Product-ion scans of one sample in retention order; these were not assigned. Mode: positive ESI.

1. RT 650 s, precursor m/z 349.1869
349.1848, 100%
347.2544, 16%
347.2024, 5%
329.1969, 11%
239.0983, 20%
228.1841, 20%

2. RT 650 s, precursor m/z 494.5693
494.5714, 100%
492.5622, 11%
492.3575, 8%
492.2295, 10%
490.0066, 8%
436.4893, 13%
387.6749, 9%
373.8695, 11%
365.1852, 8%
358.1530, 6%
301.0638, 10%
289.1497, 12%
286.2803, 8%
285.0290, 10%
281.1447, 10%
272.2956, 12%
272.1216, 6%
270.3189, 7%
242.2816, 11%
242.2506, 14%
237.1083, 8%
218.9184, 9%
204.9295, 14%
164.1414, 8%
150.1317, 10%
135.0045, 8%

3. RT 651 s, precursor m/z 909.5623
909.5610, 23%
798.5421, 21%
775.5512, 21%
774.5605, 20%
772.5101, 18%
717.3753, 24%
649.5284, 28%
648.5762, 25%
647.5527, 26%
635.8918, 20%
630.8431, 18%
628.5408, 19%
605.3137, 25%
567.8735, 19%
566.9072, 22%
506.8591, 18%
500.9218, 18%
498.9078, 72%
433.9277, 20%
433.4179, 21%
432.9954, 26%
432.9333, 26%
430.9191, 70%
381.1818, 18%
362.9291, 87%
351.9206, 20%
312.0397, 20%
294.9454, 21%
287.1295, 21%
286.3072, 19%
283.2610, 18%
283.0166, 41%
242.9263, 22%
226.9536, 100%
158.9660, 18%
150.1292, 18%

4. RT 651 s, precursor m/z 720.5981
720.5950, 30%
718.6499, 18%
706.8281, 14%
681.4990, 18%
679.4700, 19%
665.8720, 15%
665.4869, 16%
649.5727, 16%
648.5619, 16%
625.5108, 14%
617.5673, 16%
593.7695, 14%
568.2691, 17%
497.2272, 20%
474.9516, 15%
458.2933, 13%
430.9131, 14%
404.9240, 16%
398.8994, 19%
379.9316, 15%
362.9372, 28%
352.8957, 19%
310.9508, 13%
300.2667, 15%
279.2691, 13%
265.9594, 20%
245.9439, 19%
243.9386, 13%
242.9333, 35%
230.9280, 16%
227.9586, 13%
226.9522, 33%
200.9490, 17%
185.0715, 21%
184.0761, 100%
164.0056, 28%

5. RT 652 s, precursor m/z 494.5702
494.5727, 100%
493.0334, 3%
492.2737, 8%
491.3159, 8%
480.8075, 6%
451.5017, 3%
376.2321, 9%
371.1576, 4%
359.2537, 5%
357.1631, 4%
352.1820, 4%
338.2019, 5%
332.8867, 3%
327.1635, 5%
327.1058, 5%
308.9047, 6%
291.1634, 5%
271.3178, 4%
270.3123, 4%
262.1134, 3%
243.2987, 6%
242.2940, 9%
242.2537, 5%
235.1022, 7%
216.9323, 7%
188.1099, 5%
183.0644, 5%
172.1122, 6%
161.0530, 5%
153.0550, 5%
142.9385, 4%
138.0555, 6%
135.0063, 6%

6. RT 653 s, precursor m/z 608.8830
606.3668, 12%
606.3080, 9%
565.6296, 12%
541.1271, 9%
520.5989, 10%
484.8701, 10%
433.2978, 13%
429.3629, 9%
420.8689, 9%
404.9300, 10%
390.8908, 12%
351.1183, 14%
339.8840, 9%
336.9337, 12%
326.3145, 10%
312.2999, 10%
310.9263, 12%
298.9198, 11%
282.3179, 11%
280.9045, 14%
270.9743, 28%
269.9820, 12%
268.9468, 13%
266.9884, 10%
256.2719, 11%
226.9532, 37%
211.2077, 10%
201.9659, 10%
200.9553, 100%
197.9769, 13%
197.0829, 13%
163.1078, 11%
158.9663, 21%
134.9995, 12%
129.9878, 12%
111.1202, 16%

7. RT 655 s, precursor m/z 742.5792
742.5790, 100%
739.6166, 35%
739.2993, 37%
677.8346, 49%
676.9029, 26%
675.6010, 51%
674.8947, 43%
626.9202, 40%
605.8867, 29%
604.5794, 32%
540.8828, 48%
537.9214, 38%
530.8569, 30%
473.9242, 47%
472.8957, 47%
470.9195, 30%
469.9314, 52%
441.0082, 32%
418.8910, 29%
404.9182, 30%
401.9468, 52%
381.3178, 34%
379.2788, 31%
370.9928, 26%
367.3753, 27%
363.9388, 29%
362.9210, 51%
340.0565, 26%
336.9357, 27%
331.2837, 32%
265.9691, 41%
228.9513, 27%
226.9563, 58%
200.9523, 39%
197.9752, 37%
184.0749, 55%

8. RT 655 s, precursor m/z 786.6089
745.5245, 7%
723.5302, 7%
706.8439, 6%
648.5665, 9%
647.6519, 8%
647.5690, 22%
603.5278, 11%
602.8239, 6%
600.8221, 7%
567.8991, 6%
541.8959, 7%
540.8817, 6%
514.8885, 6%
472.9090, 7%
449.9131, 6%
447.9088, 16%
446.9058, 19%
416.8731, 6%
399.2134, 6%
396.2208, 6%
375.9388, 6%
356.0732, 6%
313.2855, 10%
312.0468, 7%
311.0070, 7%
305.1768, 6%
294.9528, 6%
270.9737, 14%
265.9580, 9%
226.9526, 27%
185.0774, 9%
184.0757, 100%
174.0156, 7%
165.1604, 6%
158.9668, 21%
135.0069, 6%

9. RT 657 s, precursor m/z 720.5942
720.6002, 61%
718.5859, 19%
717.8072, 17%
653.5477, 15%
649.5710, 28%
648.5682, 22%
609.7825, 21%
608.8863, 15%
571.2239, 24%
540.8981, 15%
536.8394, 15%
514.8975, 19%
498.8883, 16%
450.9733, 17%
447.9397, 19%
447.9019, 45%
431.1875, 22%
430.9155, 36%
406.9489, 16%
378.9586, 20%
378.9260, 15%
362.9426, 16%
354.9175, 22%
311.9287, 21%
309.9935, 20%
294.9439, 26%
226.9541, 100%
202.9542, 20%
185.0814, 23%
184.0729, 72%
158.9710, 17%
150.1292, 22%
137.0588, 23%
135.1156, 21%
134.9999, 18%
132.9956, 19%

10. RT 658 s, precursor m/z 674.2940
674.2965, 85%
672.6310, 45%
671.7291, 28%
670.5793, 23%
648.7993, 21%
602.8483, 32%
599.8469, 25%
567.1263, 36%
542.8878, 25%
447.0429, 29%
434.9149, 22%
404.9080, 28%
400.8932, 24%
397.2316, 33%
391.2253, 41%
391.1742, 26%
359.0726, 32%
337.9275, 26%
336.9332, 100%
334.9779, 29%
333.9448, 34%
332.1899, 24%
281.0947, 26%
266.9677, 26%
265.9642, 59%
264.9760, 29%
243.9417, 20%
226.9536, 78%
221.9737, 26%
200.9541, 100%
191.0419, 39%
184.0726, 26%
150.1268, 31%
135.0115, 30%
130.9879, 29%
129.9878, 33%

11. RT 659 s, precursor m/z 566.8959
565.3740, 5%
563.5253, 4%
533.3773, 5%
532.3712, 5%
525.5511, 5%
525.4097, 5%
522.5630, 4%
439.9974, 4%
396.2287, 5%
393.2276, 5%
380.4322, 5%
366.8987, 4%
340.8827, 4%
296.9926, 4%
286.3038, 4%
264.2702, 4%
259.1511, 4%
230.9310, 5%
227.9552, 11%
226.9543, 100%
222.9147, 6%
198.9565, 5%
158.9658, 57%
134.9999, 4%

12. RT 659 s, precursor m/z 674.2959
674.2862, 38%
672.7353, 11%
672.6364, 28%
672.5908, 19%
672.3947, 15%
671.6208, 12%
671.5847, 16%
665.8052, 17%
661.8467, 14%
661.6419, 13%
605.4360, 21%
577.3763, 14%
574.9496, 16%
560.5312, 10%
560.4901, 21%
537.2590, 12%
522.4805, 21%
498.9150, 17%
409.9052, 16%
400.1883, 15%
366.9025, 15%
362.9144, 12%
336.9287, 83%
270.9770, 21%
269.0247, 14%
268.9443, 42%
265.9659, 40%
258.9108, 16%
249.1604, 19%
228.9634, 13%
226.9539, 100%
201.9574, 20%
200.9521, 66%
197.9808, 16%
158.9668, 24%
129.9872, 22%

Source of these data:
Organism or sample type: Homo sapiens
Instrument: maXis
Sample: method: Bruker maXis qTOF, positive mode, LC-MS/MS; extract: ethyl acetate then methanol; material: sputum; clinical group: cystic fibrosis
Project: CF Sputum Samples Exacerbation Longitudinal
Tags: cystic fibrosis, sputum
Accession: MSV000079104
